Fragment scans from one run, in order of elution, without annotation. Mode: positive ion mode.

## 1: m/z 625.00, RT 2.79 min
High (25-100%): [84.960 144.081 201.047 261.131 273.095 279.094]
Mid (5-25%): [96.961 97.969 115.055 138.057 147.045 204.982 262.136 275.109]

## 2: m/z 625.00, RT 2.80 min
High (25-100%): [84.960 144.081 201.047 261.132 273.095 275.110 279.095]
Mid (5-25%): [96.962 97.969 115.054 204.982 262.135 274.099 295.076]

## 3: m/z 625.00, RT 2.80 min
High (25-100%): [84.960 144.080 201.047 261.132 273.095 275.110 279.093]
Mid (5-25%): [96.961 97.969 115.055 143.074 204.981 262.135 295.078]

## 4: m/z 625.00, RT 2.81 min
High (25-100%): [84.960 201.046 261.132 273.095 275.110 279.094]
Mid (5-25%): [97.969 99.009 115.054 144.081 204.981 262.135 274.098 295.077]

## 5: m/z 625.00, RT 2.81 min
High (25-100%): [84.960 201.047 261.131 273.095 275.110 279.094]
Mid (5-25%): [96.961 97.970 99.008 115.055 144.081 204.982 262.135 295.078]

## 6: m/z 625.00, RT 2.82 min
High (25-100%): [84.960 201.047 261.132 273.095 275.111 279.094]
Mid (5-25%): [96.961 97.969 115.055 144.081 204.982 262.135 280.098 295.079]

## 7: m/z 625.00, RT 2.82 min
High (25-100%): [84.960 201.047 261.132 273.095 279.094]
Mid (5-25%): [96.961 97.969 115.054 144.080 204.982 262.135 275.110 280.096 295.078]

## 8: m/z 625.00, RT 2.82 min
High (25-100%): [84.960 201.046 261.132 273.095 279.094]
Mid (5-25%): [96.961 97.970 115.055 144.082 204.982 215.054 262.136 275.111 280.097]

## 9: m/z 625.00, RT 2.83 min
High (25-100%): [84.960 201.047 261.131 273.095 279.093]
Mid (5-25%): [91.055 96.961 97.969 115.054 144.081 204.982 262.136 280.098 301.076]

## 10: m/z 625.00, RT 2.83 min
High (25-100%): [261.132]
Mid (5-25%): [84.960 97.969 115.055 144.081 201.047 204.982 262.136 273.095 279.094]
Low (0-5%): [91.055 96.961 215.054 280.098]

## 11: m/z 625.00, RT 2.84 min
High (25-100%): [261.132]
Mid (5-25%): [84.960 97.970 115.054 144.081 201.047 204.980 262.135 273.095 279.094]
Low (0-5%): [91.055 96.962 277.131 280.098]

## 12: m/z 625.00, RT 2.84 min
High (25-100%): [261.132]
Mid (5-25%): [84.960 97.969 115.054 143.073 144.081 201.047 204.981 262.135 273.095 279.094]
Low (0-5%): [91.054 128.052 215.053]

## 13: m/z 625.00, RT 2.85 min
High (25-100%): [144.081 261.132]
Mid (5-25%): [84.960 96.962 97.969 115.054 143.073 201.046 204.982 215.053 262.134 273.095 279.094]
Low (0-5%): [277.127]

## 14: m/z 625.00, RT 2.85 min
High (25-100%): [84.960 144.081 201.047 261.131 273.095 279.094]
Mid (5-25%): [96.961 97.969 115.055 143.073 204.982 215.053 262.136 281.148]

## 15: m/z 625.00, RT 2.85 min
High (25-100%): [84.960 144.081 201.047 261.131 273.095 279.094]
Mid (5-25%): [96.961 97.969 115.054 143.073 204.982 215.054 281.148 301.075]

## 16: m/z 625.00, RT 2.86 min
High (25-100%): [84.960 97.969 144.082 201.047 204.981 261.132 273.095 279.093]
Mid (5-25%): [91.054 96.961 115.055 143.075 215.052 281.148]

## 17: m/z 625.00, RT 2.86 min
High (25-100%): [84.960 97.969 144.081 201.047 204.981 261.132 273.095 279.093]
Mid (5-25%): [91.054 96.962 115.055 120.082 143.073 281.149]

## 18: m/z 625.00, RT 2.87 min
High (25-100%): [84.960 97.969 144.081 201.047 204.982 273.095 279.094 281.148]
Mid (5-25%): [96.962 115.055 120.081 149.025 261.132 301.076]

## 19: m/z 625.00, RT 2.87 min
High (25-100%): [84.960 97.969 201.046 204.981 273.094 279.094]
Mid (5-25%): [96.961 102.055 115.054 120.081 144.080 280.098 281.148 301.078]

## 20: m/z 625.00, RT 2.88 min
High (25-100%): [84.960 97.970 201.047 204.981 273.095 279.094 281.147]
Mid (5-25%): [96.961 120.081 144.081 149.023 160.990 280.097 301.076]

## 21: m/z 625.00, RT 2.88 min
High (25-100%): [84.960 201.047 204.981 273.096 279.095 281.148]
Mid (5-25%): [96.962 97.969 102.054 120.081 149.024 160.991 280.097 393.247]

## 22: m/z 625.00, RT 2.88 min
High (25-100%): [84.960 97.970 160.991 201.047 204.981 273.095 279.094 281.148]
Mid (5-25%): [96.962 120.082 121.029 149.023 280.097 393.247]

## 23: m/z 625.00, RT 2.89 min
High (25-100%): [84.960 97.969 160.992 201.047 204.981 273.095 279.094 281.148]
Mid (5-25%): [91.054 93.989 96.962 116.977 149.023 393.249]

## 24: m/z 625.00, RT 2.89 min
High (25-100%): [84.960 160.991 201.047 204.981 273.095 279.094 281.148]
Mid (5-25%): [93.989 96.962 97.969 149.024 193.967 371.010 393.249]

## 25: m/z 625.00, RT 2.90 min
High (25-100%): [84.960 160.991 193.967 201.047 204.981 273.095 279.094 281.148]
Mid (5-25%): [93.989 96.962 97.969 121.028 149.023 371.008]

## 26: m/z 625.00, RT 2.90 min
High (25-100%): [84.960 201.047 204.981 273.095 279.094]
Mid (5-25%): [93.989 97.969 121.029 149.023 160.992 193.966 281.148 352.998 371.008]

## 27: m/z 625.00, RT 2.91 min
High (25-100%): [84.960 160.992 193.967 201.046 204.981 273.095 279.094 371.009]
Mid (5-25%): [93.989 97.969 121.029 149.023 158.097 352.999]

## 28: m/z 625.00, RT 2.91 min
High (25-100%): [84.960 160.992 201.047 204.981 273.095 279.094]
Mid (5-25%): [93.989 97.970 121.028 149.023 158.096 193.966 352.998 371.008]

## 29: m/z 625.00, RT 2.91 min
High (25-100%): [84.960 160.991 201.048 204.981 273.095 279.094]
Mid (5-25%): [93.989 96.962 97.969 121.028 149.023 158.096 162.043 193.967]

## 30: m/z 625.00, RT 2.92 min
High (25-100%): [84.960 158.096 201.048 204.981 273.095 279.095]
Mid (5-25%): [96.961 97.969 115.054 121.028 149.023 160.991 162.042 393.248]

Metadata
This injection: run type: pooled QC; method: UPLC T3 column, positive mode, Q-TOF DIA
Data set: CoverCrop RootExudates LCMS/MS DIA
Repository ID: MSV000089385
